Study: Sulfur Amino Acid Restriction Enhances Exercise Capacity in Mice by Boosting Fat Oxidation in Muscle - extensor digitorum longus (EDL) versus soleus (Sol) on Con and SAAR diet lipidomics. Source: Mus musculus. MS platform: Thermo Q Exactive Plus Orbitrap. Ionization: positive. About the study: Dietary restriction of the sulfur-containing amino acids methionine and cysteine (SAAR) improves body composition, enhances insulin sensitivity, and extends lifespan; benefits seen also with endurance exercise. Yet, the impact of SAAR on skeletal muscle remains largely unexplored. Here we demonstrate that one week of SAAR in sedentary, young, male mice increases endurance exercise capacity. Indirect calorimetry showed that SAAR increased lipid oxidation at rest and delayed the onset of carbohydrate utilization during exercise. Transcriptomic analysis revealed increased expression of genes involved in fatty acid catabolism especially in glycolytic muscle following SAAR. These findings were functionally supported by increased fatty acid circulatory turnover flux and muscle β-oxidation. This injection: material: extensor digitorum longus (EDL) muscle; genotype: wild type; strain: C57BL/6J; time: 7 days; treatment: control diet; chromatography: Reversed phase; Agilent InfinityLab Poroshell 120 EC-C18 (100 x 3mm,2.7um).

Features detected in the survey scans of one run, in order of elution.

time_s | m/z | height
374 | 401.216 | 2.9e5
376 | 663.319 | 1.3e6
376 | 367.172 | 1.1e6
376 | 737.356 | 7.3e5
376 | 341.232 | 6.3e5
376 | 804.421 | 5.6e5
376 | 594.312 | 4.0e5
376 | 726.390 | 4.0e5
376 | 518.296 | 3.9e5
376 | 700.374 | 3.0e5
377 | 806.437 | 1.1e6
377 | 478.264 | 9.1e5
377 | 638.338 | 6.9e5
377 | 610.379 | 6.7e5
377 | 712.411 | 6.4e5
377 | 490.264 | 4.7e5
377 | 880.473 | 4.6e5
377 | 814.479 | 3.5e5
377 | 353.172 | 3.3e5
377 | 672.343 | 2.9e5
377 | 758.416 | 2.7e5
377 | 451.273 | 2.6e5
377 | 650.337 | 2.5e5
379 | 564.337 | 1.4e6
379 | 640.390 | 8.9e5
379 | 450.321 | 7.8e5
379 | 578.317 | 6.4e5
379 | 316.248 | 5.6e5
379 | 473.178 | 5.5e5
379 | 654.406 | 3.9e5
379 | 380.227 | 3.6e5
379 | 811.392 | 3.1e5
380 | 638.374 | 9.8e5
380 | 740.442 | 8.4e5
380 | 586.343 | 6.6e5
380 | 486.306 | 5.7e5
380 | 275.164 | 5.7e5
380 | 504.280 | 5.7e5
380 | 438.321 | 4.8e5
380 | 412.305 | 4.1e5
380 | 698.431 | 3.4e5
380 | 668.348 | 3.2e5
380 | 588.338 | 3.1e5
380 | 515.284 | 2.8e5
380 | 579.357 | 2.6e5
380 | 735.340 | 2.6e5
381 | 730.385 | 9.5e5
381 | 325.200 | 7.7e5
381 | 396.274 | 6.7e5
381 | 560.343 | 6.3e5
381 | 546.327 | 6.2e5
381 | 686.395 | 5.7e5
381 | 398.289 | 5.6e5
381 | 378.248 | 5.2e5
381 | 626.338 | 5.0e5
381 | 495.299 | 4.7e5
381 | 616.353 | 3.7e5
381 | 342.227 | 3.4e5
381 | 271.154 | 3.2e5
383 | 490.301 | 1.4e6
383 | 536.306 | 9.8e5
383 | 552.301 | 7.9e5
383 | 610.343 | 7.2e5
383 | 524.270 | 5.4e5
383 | 472.290 | 5.1e5
383 | 430.243 | 4.4e5
383 | 646.379 | 4.4e5
383 | 721.361 | 4.1e5
383 | 661.304 | 3.9e5
383 | 784.432 | 3.9e5
383 | 714.426 | 3.8e5
383 | 470.311 | 3.8e5
383 | 304.211 | 3.5e5
383 | 517.262 | 3.0e5
383 | 613.361 | 2.9e5
383 | 586.358 | 2.6e5
383 | 514.373 | 2.6e5
383 | 782.416 | 2.4e5
383 | 713.414 | 2.4e5
384 | 512.306 | 1.3e6
384 | 580.369 | 8.3e5
384 | 562.322 | 7.3e5
384 | 594.384 | 6.7e5
384 | 429.248 | 6.6e5
384 | 647.325 | 5.9e5
384 | 710.395 | 5.9e5
384 | 724.448 | 5.7e5
384 | 684.380 | 4.9e5
384 | 572.379 | 4.6e5
384 | 504.353 | 4.5e5
384 | 327.180 | 3.9e5
384 | 736.447 | 3.8e5
384 | 708.380 | 3.5e5
384 | 441.248 | 3.5e5
384 | 668.422 | 3.4e5
384 | 604.354 | 3.2e5
384 | 512.321 | 2.9e5
384 | 540.338 | 2.9e5
384 | 558.327 | 2.9e5
384 | 337.201 | 2.8e5
384 | 436.290 | 2.7e5
384 | 718.437 | 2.6e5
384 | 858.468 | 2.4e5
386 | 548.343 | 1.2e6
386 | 576.374 | 1.1e6
386 | 502.337 | 1.0e6
386 | 590.353 | 9.9e5
386 | 650.411 | 8.6e5
386 | 520.311 | 8.1e5
386 | 562.358 | 7.6e5
386 | 542.317 | 7.5e5
386 | 624.395 | 7.4e5
386 | 530.317 | 6.7e5
386 | 588.374 | 6.3e5
386 | 652.353 | 5.7e5
386 | 564.374 | 5.4e5
386 | 662.411 | 5.3e5
386 | 618.384 | 4.4e5
386 | 786.448 | 3.7e5
386 | 507.299 | 3.5e5
386 | 738.356 | 3.2e5
386 | 741.445 | 3.2e5
386 | 279.159 | 3.1e5
386 | 638.411 | 3.0e5
386 | 570.348 | 2.7e5
386 | 648.432 | 2.6e5
387 | 550.358 | 1.3e6
387 | 414.285 | 8.2e5
387 | 494.332 | 5.0e5
387 | 708.416 | 4.7e5
387 | 664.427 | 4.0e5
387 | 370.258 | 3.8e5
387 | 684.416 | 3.7e5
387 | 634.343 | 3.3e5
387 | 538.358 | 3.3e5
387 | 454.316 | 3.2e5
387 | 478.338 | 3.1e5
387 | 798.485 | 2.6e5
388 | 456.280 | 1.1e6
388 | 520.348 | 8.6e5
388 | 528.353 | 4.2e5
388 | 690.406 | 3.5e5
388 | 358.222 | 3.3e5
388 | 452.285 | 3.3e5
388 | 406.279 | 2.6e5
388 | 568.296 | 2.4e5
390 | 468.280 | 1.2e6
390 | 867.419 | 4.7e5
390 | 646.416 | 3.6e5
390 | 524.343 | 3.6e5
390 | 577.377 | 3.4e5
390 | 766.458 | 2.6e5
391 | 862.463 | 1.4e6
391 | 255.159 | 9.1e5
391 | 936.500 | 6.3e5
391 | 420.295 | 6.0e5
391 | 634.379 | 5.4e5
391 | 542.369 | 5.1e5
391 | 608.400 | 5.1e5
391 | 466.301 | 5.0e5
391 | 518.369 | 3.7e5
391 | 496.311 | 3.6e5
391 | 578.390 | 3.5e5
391 | 443.225 | 3.3e5
391 | 744.401 | 3.0e5
391 | 816.458 | 2.8e5
391 | 739.430 | 2.5e5
393 | 488.321 | 1.2e6
393 | 446.311 | 1.1e6
393 | 516.353 | 1.0e6
393 | 388.269 | 9.2e5
393 | 574.358 | 8.4e5
393 | 364.232 | 8.0e5
393 | 514.337 | 6.7e5
393 | 590.390 | 6.0e5
393 | 824.391 | 5.4e5
393 | 680.421 | 5.4e5
393 | 464.321 | 5.0e5
393 | 634.416 | 4.5e5
393 | 434.310 | 4.2e5
393 | 508.348 | 3.2e5
393 | 414.248 | 2.8e5
393 | 720.453 | 2.6e5
393 | 707.441 | 2.6e5
393 | 631.331 | 2.6e5
393 | 563.362 | 2.5e5
393 | 826.480 | 2.4e5
394 | 382.243 | 9.8e5
394 | 460.326 | 9.3e5
394 | 606.348 | 8.8e5
394 | 650.374 | 5.5e5
394 | 328.211 | 4.9e5
394 | 629.314 | 4.9e5
394 | 544.348 | 4.6e5
394 | 920.506 | 4.3e5
394 | 450.306 | 4.3e5
394 | 851.424 | 3.4e5
394 | 766.422 | 3.3e5
394 | 548.379 | 3.3e5
394 | 321.206 | 3.2e5
394 | 797.472 | 3.2e5
394 | 384.274 | 3.1e5
394 | 694.437 | 3.0e5
394 | 557.293 | 3.0e5
394 | 396.310 | 3.0e5
394 | 572.343 | 3.0e5
394 | 842.474 | 2.6e5
395 | 548.307 | 7.9e5
395 | 793.382 | 7.3e5
395 | 636.359 | 6.8e5
395 | 870.505 | 3.9e5
395 | 620.327 | 3.2e5
395 | 708.453 | 2.9e5
395 | 854.511 | 2.7e5
395 | 592.406 | 2.6e5
395 | 570.364 | 2.5e5
395 | 808.469 | 2.2e5
397 | 772.432 | 1.4e6
397 | 360.238 | 9.8e5
397 | 846.469 | 9.1e5
397 | 430.316 | 7.5e5
397 | 534.363 | 6.0e5
397 | 342.263 | 5.8e5
397 | 844.454 | 4.8e5
397 | 771.420 | 3.0e5
397 | 558.421 | 2.3e5
397 | 757.440 | 2.3e5
398 | 394.243 | 1.4e6
398 | 442.316 | 1.4e6
398 | 416.300 | 1.1e6
398 | 719.346 | 1.0e6
398 | 281.174 | 6.2e5
398 | 752.406 | 5.5e5
398 | 488.285 | 5.1e5
398 | 777.388 | 5.0e5
398 | 399.141 | 4.8e5
398 | 253.143 | 4.3e5
398 | 830.474 | 3.7e5
398 | 786.411 | 3.7e5
398 | 687.356 | 3.3e5
398 | 692.385 | 3.3e5
398 | 613.319 | 2.9e5
398 | 764.479 | 2.7e5
398 | 269.174 | 2.5e5
398 | 860.448 | 2.3e5
398 | 540.353 | 2.2e5
400 | 796.469 | 8.3e5
400 | 478.301 | 8.1e5
400 | 462.269 | 7.9e5
400 | 444.332 | 6.5e5
400 | 604.369 | 6.5e5
400 | 712.375 | 6.0e5
400 | 311.221 | 5.8e5
400 | 742.422 | 5.3e5
400 | 470.347 | 5.2e5
400 | 678.369 | 5.0e5
400 | 392.264 | 4.7e5
400 | 307.190 | 4.6e5
400 | 770.453 | 4.4e5
400 | 442.280 | 4.1e5
400 | 422.274 | 3.9e5
400 | 587.267 | 3.9e5
400 | 752.442 | 3.9e5
400 | 692.421 | 3.7e5
400 | 297.185 | 3.7e5
400 | 698.360 | 3.4e5
400 | 842.438 | 3.4e5
400 | 454.264 | 3.0e5
400 | 762.463 | 2.9e5
400 | 748.448 | 2.8e5
400 | 868.490 | 2.7e5
400 | 632.364 | 2.6e5
400 | 514.301 | 2.6e5
401 | 722.432 | 1.3e6
401 | 664.390 | 9.5e5
401 | 668.385 | 9.1e5
401 | 696.416 | 8.5e5
401 | 325.237 | 8.5e5
401 | 578.353 | 7.7e5
401 | 696.380 | 7.6e5
401 | 706.437 | 7.1e5
401 | 620.364 | 6.8e5
401 | 738.427 | 6.8e5
401 | 652.390 | 6.6e5
401 | 694.401 | 6.0e5
401 | 703.351 | 5.6e5
401 | 678.405 | 5.3e5
401 | 560.379 | 5.3e5
401 | 726.427 | 4.3e5
401 | 768.437 | 4.2e5
401 | 326.196 | 4.0e5
401 | 690.442 | 3.8e5
401 | 602.390 | 3.7e5
401 | 602.353 | 3.7e5
401 | 372.274 | 3.5e5
401 | 734.432 | 3.5e5
401 | 618.348 | 3.4e5
401 | 660.395 | 3.3e5
401 | 754.458 | 3.3e5
401 | 830.438 | 3.2e5
401 | 798.448 | 3.2e5
401 | 814.443 | 3.1e5
401 | 782.453 | 3.1e5
401 | 918.490 | 3.1e5
401 | 618.421 | 2.9e5
401 | 448.326 | 2.9e5
401 | 644.400 | 2.4e5
401 | 838.480 | 2.4e5
402 | 398.326 | 5.9e5
402 | 309.170 | 5.6e5
402 | 780.474 | 4.7e5
402 | 710.432 | 3.9e5
402 | 810.448 | 3.9e5
402 | 676.390 | 3.5e5
402 | 614.390 | 2.9e5
402 | 370.295 | 2.8e5
402 | 623.348 | 2.5e5
404 | 334.186 | 1.4e6
404 | 456.332 | 7.4e5
404 | 532.312 | 7.3e5
404 | 251.128 | 6.6e5
404 | 770.417 | 5.9e5
404 | 468.332 | 5.6e5
404 | 329.174 | 4.4e5
404 | 662.374 | 4.0e5
404 | 750.427 | 3.2e5
404 | 976.532 | 2.8e5
404 | 569.336 | 2.5e5
404 | 700.411 | 2.3e5
405 | 320.206 | 1.0e6
405 | 369.227 | 6.0e5
405 | 419.242 | 5.4e5
405 | 756.401 | 5.1e5
405 | 458.274 | 5.1e5
405 | 316.248 | 5.1e5
405 | 723.435 | 5.0e5
405 | 530.369 | 4.6e5
405 | 724.411 | 4.5e5
405 | 794.453 | 4.0e5
405 | 376.269 | 3.6e5
405 | 778.458 | 3.5e5
405 | 604.333 | 3.5e5
405 | 780.438 | 3.3e5
405 | 697.384 | 2.7e5
405 | 630.421 | 2.7e5
405 | 900.480 | 2.7e5
405 | 672.380 | 2.7e5
405 | 579.357 | 2.6e5
405 | 390.284 | 2.6e5
405 | 840.459 | 2.3e5
407 | 645.309 | 9.2e5
407 | 412.342 | 9.0e5
407 | 456.295 | 5.2e5
407 | 358.295 | 4.7e5
407 | 386.326 | 4.3e5
407 | 768.401 | 4.3e5
407 | 353.232 | 3.9e5
407 | 383.242 | 3.7e5
407 | 826.443 | 3.7e5
407 | 331.154 | 3.4e5
407 | 380.227 | 3.1e5
407 | 681.389 | 2.9e5
407 | 824.464 | 2.7e5
407 | 674.411 | 2.5e5
407 | 417.212 | 2.3e5
408 | 462.306 | 1.3e6
408 | 682.364 | 6.0e5
408 | 441.224 | 5.9e5
408 | 418.222 | 5.3e5
408 | 812.464 | 5.3e5
408 | 740.406 | 5.3e5
408 | 792.365 | 4.4e5
408 | 624.323 | 4.1e5
408 | 616.463 | 4.0e5
408 | 459.315 | 3.6e5
408 | 706.401 | 3.5e5
408 | 365.232 | 3.1e5
408 | 425.253 | 3.1e5
408 | 267.232 | 2.9e5
408 | 759.377 | 2.9e5
408 | 648.359 | 2.9e5
408 | 410.275 | 2.7e5
408 | 511.295 | 2.7e5
408 | 852.495 | 2.7e5
408 | 540.390 | 2.6e5
408 | 854.475 | 2.4e5
408 | 738.391 | 2.3e5
408 | 473.330 | 2.2e5
408 | 685.341 | 2.2e5
410 | 323.221 | 1.0e6
410 | 386.290 | 5.5e5
410 | 902.496 | 5.2e5
410 | 736.411 | 4.6e5
410 | 281.211 | 4.6e5
410 | 739.431 | 2.9e5
410 | 410.290 | 2.8e5
410 | 960.537 | 2.1e5
411 | 333.167 | 7.0e5
411 | 293.175 | 6.5e5
411 | 255.123 | 5.2e5
